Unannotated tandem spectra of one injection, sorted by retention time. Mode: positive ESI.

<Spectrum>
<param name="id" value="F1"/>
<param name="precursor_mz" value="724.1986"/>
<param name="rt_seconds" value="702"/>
<peakList>
<peak Mz="117.096" height="69"/>
<peak Mz="175.138" height="53"/>
<peak Mz="409.270" height="73"/>
<peak Mz="438.290" height="76"/>
<peak Mz="438.792" height="51"/>
<peak Mz="447.296" height="79"/>
<peak Mz="467.312" height="75"/>
<peak Mz="496.333" height="72"/>
<peak Mz="496.837" height="52"/>
<peak Mz="505.339" height="70"/>
<peak Mz="525.354" height="56"/>
<peak Mz="621.420" height="64"/>
<peak Mz="679.460" height="60"/>
<peak Mz="706.157" height="89"/>
<peak Mz="706.489" height="68"/>
<peak Mz="720.829" height="87"/>
<peak Mz="721.163" height="100"/>
<peak Mz="721.497" height="58"/>
</peakList>
</Spectrum>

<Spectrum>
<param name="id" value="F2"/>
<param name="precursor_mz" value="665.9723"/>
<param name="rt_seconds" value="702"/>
<peakList>
<peak Mz="87.050" height="65"/>
<peak Mz="133.093" height="59"/>
<peak Mz="157.127" height="51"/>
<peak Mz="226.956" height="100"/>
<peak Mz="395.258" height="43"/>
<peak Mz="409.268" height="60"/>
<peak Mz="417.265" height="44"/>
<peak Mz="432.274" height="63"/>
<peak Mz="475.309" height="55"/>
<peak Mz="490.317" height="47"/>
<peak Mz="504.329" height="75"/>
<peak Mz="505.336" height="43"/>
<peak Mz="526.343" height="56"/>
<peak Mz="583.398" height="43"/>
<peak Mz="663.443" height="82"/>
<peak Mz="663.693" height="44"/>
<peak Mz="663.943" height="57"/>
<peak Mz="664.192" height="49"/>
</peakList>
</Spectrum>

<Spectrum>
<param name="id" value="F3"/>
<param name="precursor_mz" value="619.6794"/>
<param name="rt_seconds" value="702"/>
<peakList>
<peak Mz="158.970" height="58"/>
<peak Mz="402.261" height="58"/>
<peak Mz="409.268" height="83"/>
<peak Mz="431.279" height="67"/>
<peak Mz="432.270" height="59"/>
<peak Mz="438.292" height="78"/>
<peak Mz="438.794" height="82"/>
<peak Mz="467.311" height="89"/>
<peak Mz="496.831" height="68"/>
<peak Mz="519.335" height="74"/>
<peak Mz="525.346" height="73"/>
<peak Mz="547.369" height="100"/>
<peak Mz="548.359" height="74"/>
<peak Mz="553.365" height="72"/>
<peak Mz="554.370" height="71"/>
<peak Mz="583.389" height="57"/>
<peak Mz="617.423" height="98"/>
<peak Mz="617.909" height="99"/>
</peakList>
</Spectrum>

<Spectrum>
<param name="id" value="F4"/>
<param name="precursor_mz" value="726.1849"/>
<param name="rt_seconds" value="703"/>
<peakList>
<peak Mz="117.096" height="58"/>
<peak Mz="186.128" height="47"/>
<peak Mz="380.248" height="56"/>
<peak Mz="389.254" height="68"/>
<peak Mz="409.272" height="77"/>
<peak Mz="438.292" height="94"/>
<peak Mz="438.793" height="68"/>
<peak Mz="447.296" height="71"/>
<peak Mz="467.311" height="100"/>
<peak Mz="496.334" height="80"/>
<peak Mz="505.337" height="57"/>
<peak Mz="525.353" height="64"/>
<peak Mz="554.372" height="50"/>
<peak Mz="563.380" height="67"/>
<peak Mz="621.421" height="59"/>
<peak Mz="679.463" height="98"/>
<peak Mz="706.155" height="79"/>
<peak Mz="706.490" height="98"/>
</peakList>
</Spectrum>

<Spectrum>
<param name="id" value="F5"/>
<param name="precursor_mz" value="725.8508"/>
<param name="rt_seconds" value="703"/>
<peakList>
<peak Mz="117.096" height="52"/>
<peak Mz="175.138" height="60"/>
<peak Mz="380.251" height="67"/>
<peak Mz="389.254" height="54"/>
<peak Mz="409.271" height="71"/>
<peak Mz="438.292" height="79"/>
<peak Mz="438.792" height="56"/>
<peak Mz="447.296" height="83"/>
<peak Mz="467.311" height="100"/>
<peak Mz="496.330" height="84"/>
<peak Mz="505.337" height="75"/>
<peak Mz="525.354" height="50"/>
<peak Mz="554.375" height="60"/>
<peak Mz="563.376" height="67"/>
<peak Mz="621.418" height="66"/>
<peak Mz="679.461" height="72"/>
<peak Mz="706.156" height="68"/>
<peak Mz="706.488" height="59"/>
</peakList>
</Spectrum>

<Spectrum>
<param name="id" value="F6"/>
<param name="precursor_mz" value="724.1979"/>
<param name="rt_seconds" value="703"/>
<peakList>
<peak Mz="117.096" height="69"/>
<peak Mz="175.138" height="50"/>
<peak Mz="380.251" height="49"/>
<peak Mz="389.254" height="61"/>
<peak Mz="409.268" height="84"/>
<peak Mz="438.292" height="100"/>
<peak Mz="438.791" height="39"/>
<peak Mz="447.299" height="81"/>
<peak Mz="467.310" height="79"/>
<peak Mz="467.813" height="38"/>
<peak Mz="496.333" height="77"/>
<peak Mz="496.836" height="38"/>
<peak Mz="505.337" height="73"/>
<peak Mz="525.354" height="60"/>
<peak Mz="563.378" height="55"/>
<peak Mz="621.422" height="60"/>
<peak Mz="679.461" height="70"/>
<peak Mz="721.165" height="41"/>
</peakList>
</Spectrum>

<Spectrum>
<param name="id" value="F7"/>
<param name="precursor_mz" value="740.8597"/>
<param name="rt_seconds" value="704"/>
<peakList>
<peak Mz="99.086" height="62"/>
<peak Mz="117.096" height="76"/>
<peak Mz="373.245" height="64"/>
<peak Mz="389.253" height="65"/>
<peak Mz="402.264" height="87"/>
<peak Mz="409.271" height="92"/>
<peak Mz="431.284" height="90"/>
<peak Mz="438.291" height="99"/>
<peak Mz="447.296" height="75"/>
<peak Mz="460.304" height="95"/>
<peak Mz="467.311" height="100"/>
<peak Mz="489.327" height="93"/>
<peak Mz="496.331" height="78"/>
<peak Mz="505.336" height="67"/>
<peak Mz="518.346" height="84"/>
<peak Mz="525.354" height="75"/>
<peak Mz="547.367" height="74"/>
<peak Mz="737.503" height="96"/>
</peakList>
</Spectrum>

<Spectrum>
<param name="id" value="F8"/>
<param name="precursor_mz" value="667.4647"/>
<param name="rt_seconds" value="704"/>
<peakList>
<peak Mz="87.050" height="41"/>
<peak Mz="117.095" height="40"/>
<peak Mz="133.093" height="41"/>
<peak Mz="157.127" height="44"/>
<peak Mz="226.954" height="66"/>
<peak Mz="388.250" height="39"/>
<peak Mz="417.272" height="35"/>
<peak Mz="432.281" height="37"/>
<peak Mz="439.281" height="43"/>
<peak Mz="467.308" height="36"/>
<peak Mz="504.331" height="42"/>
<peak Mz="525.358" height="40"/>
<peak Mz="555.363" height="37"/>
<peak Mz="563.368" height="50"/>
<peak Mz="570.375" height="41"/>
<peak Mz="591.893" height="36"/>
<peak Mz="598.405" height="36"/>
<peak Mz="665.963" height="100"/>
</peakList>
</Spectrum>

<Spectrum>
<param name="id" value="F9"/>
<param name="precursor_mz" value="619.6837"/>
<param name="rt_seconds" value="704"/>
<peakList>
<peak Mz="158.968" height="39"/>
<peak Mz="373.244" height="42"/>
<peak Mz="403.259" height="73"/>
<peak Mz="409.274" height="42"/>
<peak Mz="438.290" height="51"/>
<peak Mz="467.316" height="69"/>
<peak Mz="496.333" height="60"/>
<peak Mz="496.829" height="39"/>
<peak Mz="505.337" height="41"/>
<peak Mz="519.338" height="54"/>
<peak Mz="525.353" height="41"/>
<peak Mz="525.855" height="41"/>
<peak Mz="548.356" height="46"/>
<peak Mz="554.382" height="68"/>
<peak Mz="554.876" height="48"/>
<peak Mz="606.398" height="41"/>
<peak Mz="617.415" height="100"/>
<peak Mz="617.913" height="54"/>
</peakList>
</Spectrum>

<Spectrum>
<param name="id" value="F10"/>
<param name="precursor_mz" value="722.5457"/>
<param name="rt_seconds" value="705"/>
<peakList>
<peak Mz="117.096" height="69"/>
<peak Mz="175.137" height="57"/>
<peak Mz="380.250" height="68"/>
<peak Mz="389.253" height="73"/>
<peak Mz="409.269" height="88"/>
<peak Mz="438.291" height="98"/>
<peak Mz="438.793" height="68"/>
<peak Mz="447.295" height="100"/>
<peak Mz="467.312" height="99"/>
<peak Mz="467.812" height="56"/>
<peak Mz="496.333" height="86"/>
<peak Mz="496.836" height="56"/>
<peak Mz="505.336" height="81"/>
<peak Mz="525.353" height="74"/>
<peak Mz="554.374" height="49"/>
<peak Mz="563.377" height="81"/>
<peak Mz="621.417" height="79"/>
<peak Mz="679.462" height="82"/>
</peakList>
</Spectrum>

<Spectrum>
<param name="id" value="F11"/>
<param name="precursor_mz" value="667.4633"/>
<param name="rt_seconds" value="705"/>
<peakList>
<peak Mz="87.050" height="55"/>
<peak Mz="117.097" height="88"/>
<peak Mz="133.090" height="69"/>
<peak Mz="175.137" height="49"/>
<peak Mz="226.953" height="90"/>
<peak Mz="410.262" height="46"/>
<peak Mz="453.297" height="45"/>
<peak Mz="454.299" height="50"/>
<peak Mz="475.310" height="47"/>
<peak Mz="490.316" height="60"/>
<peak Mz="496.332" height="50"/>
<peak Mz="525.352" height="47"/>
<peak Mz="525.855" height="56"/>
<peak Mz="533.345" height="63"/>
<peak Mz="554.378" height="51"/>
<peak Mz="598.400" height="46"/>
<peak Mz="599.395" height="53"/>
<peak Mz="665.960" height="100"/>
</peakList>
</Spectrum>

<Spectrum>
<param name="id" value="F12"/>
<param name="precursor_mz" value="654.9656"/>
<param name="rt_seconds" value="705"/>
<peakList>
<peak Mz="175.135" height="60"/>
<peak Mz="405.252" height="50"/>
<peak Mz="432.276" height="50"/>
<peak Mz="439.278" height="63"/>
<peak Mz="453.293" height="52"/>
<peak Mz="461.300" height="45"/>
<peak Mz="475.314" height="100"/>
<peak Mz="497.321" height="60"/>
<peak Mz="504.331" height="62"/>
<peak Mz="505.332" height="51"/>
<peak Mz="533.352" height="60"/>
<peak Mz="547.349" height="43"/>
<peak Mz="569.882" height="50"/>
<peak Mz="623.397" height="45"/>
<peak Mz="651.433" height="50"/>
<peak Mz="652.430" height="44"/>
<peak Mz="652.695" height="59"/>
<peak Mz="653.188" height="45"/>
</peakList>
</Spectrum>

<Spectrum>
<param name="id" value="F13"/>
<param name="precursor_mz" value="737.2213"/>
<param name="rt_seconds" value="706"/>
<peakList>
<peak Mz="117.095" height="81"/>
<peak Mz="175.136" height="53"/>
<peak Mz="402.260" height="62"/>
<peak Mz="409.270" height="53"/>
<peak Mz="431.282" height="70"/>
<peak Mz="433.280" height="57"/>
<peak Mz="438.289" height="75"/>
<peak Mz="447.296" height="57"/>
<peak Mz="460.305" height="96"/>
<peak Mz="467.312" height="68"/>
<peak Mz="489.324" height="100"/>
<peak Mz="496.333" height="56"/>
<peak Mz="505.337" height="53"/>
<peak Mz="518.343" height="57"/>
<peak Mz="563.379" height="64"/>
<peak Mz="665.447" height="52"/>
<peak Mz="679.466" height="72"/>
<peak Mz="723.483" height="55"/>
</peakList>
</Spectrum>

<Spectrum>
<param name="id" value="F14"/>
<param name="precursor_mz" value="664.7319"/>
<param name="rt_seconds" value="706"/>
<peakList>
<peak Mz="117.097" height="80"/>
<peak Mz="158.971" height="56"/>
<peak Mz="226.953" height="100"/>
<peak Mz="380.247" height="66"/>
<peak Mz="395.255" height="54"/>
<peak Mz="409.269" height="75"/>
<peak Mz="417.268" height="80"/>
<peak Mz="431.286" height="70"/>
<peak Mz="438.287" height="89"/>
<peak Mz="446.290" height="83"/>
<peak Mz="460.300" height="57"/>
<peak Mz="496.336" height="87"/>
<peak Mz="505.331" height="78"/>
<peak Mz="512.340" height="73"/>
<peak Mz="525.353" height="75"/>
<peak Mz="533.352" height="64"/>
<peak Mz="599.398" height="55"/>
<peak Mz="645.185" height="62"/>
</peakList>
</Spectrum>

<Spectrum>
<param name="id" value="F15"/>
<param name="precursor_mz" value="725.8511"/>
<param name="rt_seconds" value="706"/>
<peakList>
<peak Mz="117.096" height="55"/>
<peak Mz="380.250" height="57"/>
<peak Mz="389.254" height="64"/>
<peak Mz="409.271" height="72"/>
<peak Mz="409.772" height="40"/>
<peak Mz="438.291" height="100"/>
<peak Mz="438.793" height="47"/>
<peak Mz="447.296" height="81"/>
<peak Mz="467.312" height="88"/>
<peak Mz="467.814" height="50"/>
<peak Mz="496.334" height="85"/>
<peak Mz="496.836" height="48"/>
<peak Mz="505.337" height="71"/>
<peak Mz="525.354" height="73"/>
<peak Mz="554.376" height="52"/>
<peak Mz="563.378" height="49"/>
<peak Mz="621.422" height="68"/>
<peak Mz="679.464" height="71"/>
</peakList>
</Spectrum>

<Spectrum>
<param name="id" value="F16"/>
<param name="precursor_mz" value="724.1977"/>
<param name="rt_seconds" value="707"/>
<peakList>
<peak Mz="117.096" height="62"/>
<peak Mz="175.137" height="50"/>
<peak Mz="186.129" height="50"/>
<peak Mz="380.249" height="56"/>
<peak Mz="389.254" height="67"/>
<peak Mz="409.271" height="80"/>
<peak Mz="438.291" height="96"/>
<peak Mz="438.792" height="45"/>
<peak Mz="447.296" height="99"/>
<peak Mz="467.312" height="90"/>
<peak Mz="496.333" height="75"/>
<peak Mz="496.835" height="42"/>
<peak Mz="505.338" height="90"/>
<peak Mz="525.354" height="68"/>
<peak Mz="554.376" height="53"/>
<peak Mz="563.378" height="77"/>
<peak Mz="621.420" height="82"/>
<peak Mz="679.463" height="100"/>
</peakList>
</Spectrum>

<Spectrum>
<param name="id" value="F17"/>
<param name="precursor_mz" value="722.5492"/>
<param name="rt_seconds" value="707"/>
<peakList>
<peak Mz="117.096" height="56"/>
<peak Mz="175.137" height="48"/>
<peak Mz="380.250" height="63"/>
<peak Mz="389.255" height="63"/>
<peak Mz="409.270" height="92"/>
<peak Mz="438.292" height="95"/>
<peak Mz="438.794" height="43"/>
<peak Mz="447.297" height="98"/>
<peak Mz="467.312" height="100"/>
<peak Mz="467.813" height="45"/>
<peak Mz="496.332" height="77"/>
<peak Mz="496.837" height="41"/>
<peak Mz="505.336" height="58"/>
<peak Mz="525.356" height="63"/>
<peak Mz="554.377" height="53"/>
<peak Mz="563.381" height="58"/>
<peak Mz="621.420" height="55"/>
<peak Mz="679.464" height="82"/>
</peakList>
</Spectrum>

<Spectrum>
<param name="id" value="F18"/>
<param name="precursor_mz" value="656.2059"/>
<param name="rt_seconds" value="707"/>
<peakList>
<peak Mz="117.096" height="63"/>
<peak Mz="158.969" height="70"/>
<peak Mz="216.928" height="51"/>
<peak Mz="313.203" height="58"/>
<peak Mz="374.229" height="55"/>
<peak Mz="395.260" height="72"/>
<peak Mz="431.273" height="60"/>
<peak Mz="446.291" height="68"/>
<peak Mz="446.793" height="53"/>
<peak Mz="453.294" height="52"/>
<peak Mz="475.313" height="63"/>
<peak Mz="482.318" height="57"/>
<peak Mz="490.323" height="100"/>
<peak Mz="497.318" height="65"/>
<peak Mz="505.334" height="56"/>
<peak Mz="512.339" height="57"/>
<peak Mz="533.355" height="75"/>
<peak Mz="548.354" height="59"/>
</peakList>
</Spectrum>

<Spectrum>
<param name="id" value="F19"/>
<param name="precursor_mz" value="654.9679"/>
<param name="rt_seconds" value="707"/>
<peakList>
<peak Mz="133.090" height="80"/>
<peak Mz="175.138" height="78"/>
<peak Mz="417.269" height="69"/>
<peak Mz="438.288" height="93"/>
<peak Mz="446.290" height="79"/>
<peak Mz="447.288" height="60"/>
<peak Mz="461.295" height="100"/>
<peak Mz="489.320" height="62"/>
<peak Mz="490.316" height="60"/>
<peak Mz="504.327" height="73"/>
<peak Mz="511.839" height="68"/>
<peak Mz="525.348" height="69"/>
<peak Mz="526.348" height="72"/>
<peak Mz="548.360" height="61"/>
<peak Mz="562.375" height="73"/>
<peak Mz="577.375" height="60"/>
<peak Mz="651.436" height="71"/>
<peak Mz="651.950" height="68"/>
</peakList>
</Spectrum>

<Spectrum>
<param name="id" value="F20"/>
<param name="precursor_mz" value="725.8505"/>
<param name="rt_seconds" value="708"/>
<peakList>
<peak Mz="117.096" height="50"/>
<peak Mz="380.250" height="51"/>
<peak Mz="389.255" height="57"/>
<peak Mz="409.271" height="73"/>
<peak Mz="409.773" height="40"/>
<peak Mz="438.291" height="100"/>
<peak Mz="438.794" height="44"/>
<peak Mz="447.296" height="72"/>
<peak Mz="467.312" height="79"/>
<peak Mz="467.815" height="44"/>
<peak Mz="496.333" height="77"/>
<peak Mz="496.833" height="42"/>
<peak Mz="505.338" height="67"/>
<peak Mz="525.355" height="60"/>
<peak Mz="554.374" height="40"/>
<peak Mz="563.378" height="59"/>
<peak Mz="621.422" height="64"/>
<peak Mz="679.462" height="60"/>
</peakList>
</Spectrum>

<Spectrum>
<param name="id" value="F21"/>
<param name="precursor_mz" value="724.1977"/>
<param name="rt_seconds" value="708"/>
<peakList>
<peak Mz="117.096" height="54"/>
<peak Mz="175.138" height="46"/>
<peak Mz="380.250" height="52"/>
<peak Mz="389.254" height="57"/>
<peak Mz="409.271" height="80"/>
<peak Mz="438.291" height="100"/>
<peak Mz="438.793" height="43"/>
<peak Mz="447.296" height="96"/>
<peak Mz="467.311" height="100"/>
<peak Mz="467.813" height="39"/>
<peak Mz="496.334" height="82"/>
<peak Mz="496.837" height="42"/>
<peak Mz="505.337" height="73"/>
<peak Mz="525.355" height="60"/>
<peak Mz="554.374" height="46"/>
<peak Mz="563.379" height="74"/>
<peak Mz="621.424" height="77"/>
<peak Mz="679.463" height="76"/>
</peakList>
</Spectrum>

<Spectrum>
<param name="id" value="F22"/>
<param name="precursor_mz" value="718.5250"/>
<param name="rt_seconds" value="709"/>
<peakList>
<peak Mz="115.080" height="45"/>
<peak Mz="117.096" height="87"/>
<peak Mz="157.126" height="40"/>
<peak Mz="175.137" height="49"/>
<peak Mz="380.250" height="48"/>
<peak Mz="389.256" height="66"/>
<peak Mz="409.272" height="69"/>
<peak Mz="438.290" height="83"/>
<peak Mz="447.296" height="93"/>
<peak Mz="467.313" height="96"/>
<peak Mz="496.332" height="72"/>
<peak Mz="505.337" height="100"/>
<peak Mz="525.351" height="55"/>
<peak Mz="563.380" height="81"/>
<peak Mz="621.417" height="82"/>
<peak Mz="679.465" height="88"/>
<peak Mz="714.981" height="62"/>
<peak Mz="715.484" height="39"/>
</peakList>
</Spectrum>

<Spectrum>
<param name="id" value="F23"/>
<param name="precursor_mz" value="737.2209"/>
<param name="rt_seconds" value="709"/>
<peakList>
<peak Mz="99.085" height="60"/>
<peak Mz="117.096" height="89"/>
<peak Mz="175.138" height="81"/>
<peak Mz="179.121" height="61"/>
<peak Mz="375.236" height="69"/>
<peak Mz="389.253" height="66"/>
<peak Mz="402.263" height="78"/>
<peak Mz="409.272" height="80"/>
<peak Mz="431.284" height="89"/>
<peak Mz="438.287" height="66"/>
<peak Mz="438.793" height="67"/>
<peak Mz="447.297" height="100"/>
<peak Mz="460.299" height="87"/>
<peak Mz="467.312" height="60"/>
<peak Mz="489.323" height="94"/>
<peak Mz="496.337" height="65"/>
<peak Mz="505.335" height="75"/>
<peak Mz="723.489" height="76"/>
</peakList>
</Spectrum>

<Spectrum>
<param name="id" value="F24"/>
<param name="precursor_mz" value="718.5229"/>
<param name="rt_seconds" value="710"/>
<peakList>
<peak Mz="117.097" height="88"/>
<peak Mz="175.137" height="71"/>
<peak Mz="233.178" height="49"/>
<peak Mz="380.249" height="57"/>
<peak Mz="389.256" height="74"/>
<peak Mz="409.271" height="70"/>
<peak Mz="438.293" height="69"/>
<peak Mz="447.296" height="100"/>
<peak Mz="467.312" height="67"/>
<peak Mz="496.335" height="87"/>
<peak Mz="496.837" height="34"/>
<peak Mz="505.338" height="91"/>
<peak Mz="525.355" height="61"/>
<peak Mz="554.378" height="34"/>
<peak Mz="563.381" height="53"/>
<peak Mz="621.422" height="71"/>
<peak Mz="679.460" height="73"/>
<peak Mz="714.982" height="38"/>
</peakList>
</Spectrum>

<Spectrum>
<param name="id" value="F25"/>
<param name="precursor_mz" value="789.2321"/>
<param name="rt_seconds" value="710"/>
<peakList>
<peak Mz="99.086" height="75"/>
<peak Mz="117.097" height="56"/>
<peak Mz="157.126" height="63"/>
<peak Mz="388.247" height="58"/>
<peak Mz="409.268" height="63"/>
<peak Mz="438.289" height="67"/>
<peak Mz="446.288" height="80"/>
<peak Mz="467.310" height="66"/>
<peak Mz="475.313" height="91"/>
<peak Mz="475.809" height="69"/>
<peak Mz="496.333" height="64"/>
<peak Mz="505.339" height="100"/>
<peak Mz="562.372" height="55"/>
<peak Mz="725.506" height="54"/>
<peak Mz="725.836" height="89"/>
<peak Mz="726.175" height="59"/>
<peak Mz="740.178" height="72"/>
<peak Mz="740.515" height="97"/>
</peakList>
</Spectrum>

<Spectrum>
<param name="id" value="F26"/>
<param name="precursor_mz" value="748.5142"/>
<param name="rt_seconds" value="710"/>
<peakList>
<peak Mz="725.501" height="100"/>
<peak Mz="725.839" height="96"/>
<peak Mz="726.171" height="70"/>
<peak Mz="726.505" height="32"/>
<peak Mz="726.837" height="18"/>
<peak Mz="727.175" height="6"/>
<peak Mz="744.835" height="12"/>
<peak Mz="745.173" height="9"/>
<peak Mz="745.509" height="6"/>
<peak Mz="745.839" height="4"/>
</peakList>
</Spectrum>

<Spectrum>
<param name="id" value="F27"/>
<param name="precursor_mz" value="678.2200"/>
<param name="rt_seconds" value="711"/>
<peakList>
<peak Mz="99.086" height="51"/>
<peak Mz="158.969" height="45"/>
<peak Mz="188.107" height="55"/>
<peak Mz="389.253" height="68"/>
<peak Mz="409.274" height="98"/>
<peak Mz="438.287" height="100"/>
<peak Mz="467.316" height="91"/>
<peak Mz="467.816" height="62"/>
<peak Mz="496.336" height="68"/>
<peak Mz="498.321" height="53"/>
<peak Mz="505.329" height="45"/>
<peak Mz="525.353" height="59"/>
<peak Mz="554.372" height="57"/>
<peak Mz="583.392" height="46"/>
<peak Mz="584.392" height="48"/>
<peak Mz="675.449" height="47"/>
<peak Mz="675.949" height="96"/>
<peak Mz="676.453" height="53"/>
</peakList>
</Spectrum>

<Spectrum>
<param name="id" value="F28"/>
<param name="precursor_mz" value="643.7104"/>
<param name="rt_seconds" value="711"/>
<peakList>
<peak Mz="117.097" height="34"/>
<peak Mz="388.246" height="52"/>
<peak Mz="395.255" height="32"/>
<peak Mz="424.272" height="30"/>
<peak Mz="439.276" height="32"/>
<peak Mz="467.310" height="36"/>
<peak Mz="468.306" height="44"/>
<peak Mz="489.325" height="36"/>
<peak Mz="496.323" height="37"/>
<peak Mz="504.327" height="32"/>
<peak Mz="533.357" height="39"/>
<peak Mz="555.363" height="31"/>
<peak Mz="562.376" height="36"/>
<peak Mz="637.408" height="31"/>
<peak Mz="640.412" height="86"/>
<peak Mz="640.917" height="100"/>
<peak Mz="641.430" height="60"/>
<peak Mz="641.935" height="44"/>
</peakList>
</Spectrum>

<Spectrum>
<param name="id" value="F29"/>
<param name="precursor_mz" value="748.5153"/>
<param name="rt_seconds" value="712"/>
<peakList>
<peak Mz="725.502" height="100"/>
<peak Mz="725.836" height="94"/>
<peak Mz="726.171" height="63"/>
<peak Mz="726.502" height="27"/>
<peak Mz="726.840" height="13"/>
<peak Mz="727.176" height="4"/>
<peak Mz="744.837" height="12"/>
<peak Mz="745.167" height="5"/>
<peak Mz="745.508" height="5"/>
<peak Mz="746.506" height="3"/>
</peakList>
</Spectrum>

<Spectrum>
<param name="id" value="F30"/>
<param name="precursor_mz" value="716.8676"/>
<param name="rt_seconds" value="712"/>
<peakList>
<peak Mz="117.096" height="42"/>
<peak Mz="175.137" height="42"/>
<peak Mz="351.232" height="27"/>
<peak Mz="380.249" height="32"/>
<peak Mz="389.254" height="37"/>
<peak Mz="409.272" height="63"/>
<peak Mz="438.296" height="58"/>
<peak Mz="447.293" height="63"/>
<peak Mz="467.312" height="47"/>
<peak Mz="496.335" height="30"/>
<peak Mz="505.337" height="50"/>
<peak Mz="525.355" height="36"/>
<peak Mz="563.380" height="34"/>
<peak Mz="621.420" height="38"/>
<peak Mz="714.480" height="86"/>
<peak Mz="714.732" height="100"/>
<peak Mz="714.981" height="86"/>
<peak Mz="715.229" height="43"/>
</peakList>
</Spectrum>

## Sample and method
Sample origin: Mus musculus
Instrument: impact
Sample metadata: latitude and longitude as deposited: 32.84 N, 117.26 W; material: feces; extract: 50% methanol; infection phase: pre; method: LC-MS C18 positive ESI, maXis Impact; health: healthy; treatment: uninfected control; time: day 0 post-infection
Tags: Chagas, fecal, Trypanosoma cruzi
